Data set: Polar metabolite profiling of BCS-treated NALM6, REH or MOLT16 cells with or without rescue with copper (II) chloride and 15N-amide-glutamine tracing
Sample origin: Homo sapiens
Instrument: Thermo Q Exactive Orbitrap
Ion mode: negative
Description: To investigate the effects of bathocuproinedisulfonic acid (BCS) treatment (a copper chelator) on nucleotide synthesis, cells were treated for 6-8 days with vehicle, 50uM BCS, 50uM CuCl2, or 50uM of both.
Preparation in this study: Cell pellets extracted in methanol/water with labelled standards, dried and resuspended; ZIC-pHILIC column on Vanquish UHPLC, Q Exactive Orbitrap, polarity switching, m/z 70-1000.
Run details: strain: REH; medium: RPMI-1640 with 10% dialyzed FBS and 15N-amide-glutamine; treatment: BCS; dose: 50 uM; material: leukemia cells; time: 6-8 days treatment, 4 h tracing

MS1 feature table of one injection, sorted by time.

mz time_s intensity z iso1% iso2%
545.970 666 2.2e5 - - -
735.981 666 1.6e6 1 45 65
332.063 666 7.9e5 - - -
534.972 666 7.2e5 1 20 -
527.067 666 5.2e5 - - -
103.004 666 5.1e5 - - -
350.042 666 5.1e5 - - -
378.038 666 4.6e5 - - -
647.006 666 4.2e5 1 30 -
228.985 666 2.7e5 - - -
273.026 666 2.5e5 - - -
307.068 666 1.8e5 - - -
615.120 666 1.8e5 - - -
177.005 666 1.6e5 - - -
279.053 668 1.1e6 - - -
529.954 668 2.4e6 1 23 10
264.473 668 2.0e6 2 27 -
117.021 668 1.8e6 1 8 -
565.049 668 1.7e6 - - -
379.033 668 1.3e6 - - -
157.013 668 7.6e5 - - -
438.983 668 5.4e5 - - -
364.073 668 5.1e5 - - -
78.959 668 4.4e5 - - -
422.792 668 3.5e5 - - -
105.759 668 3.4e5 - - -
306.052 668 3.4e5 - - -
289.116 668 2.7e5 - - -
281.052 668 2.4e5 - - -
574.091 668 1.9e5 - - -
320.048 668 1.8e5 - - -
437.019 669 2.4e6 1 17 -
265.472 669 2.5e5 - - -
351.039 669 1.6e6 - - -
307.048 669 1.2e6 1 12 -
428.017 669 5.0e5 - - -
207.008 669 4.7e5 - - -
89.007 669 3.9e5 - - -
323.077 669 2.1e5 - - -
145.016 671 2.5e6 - - -
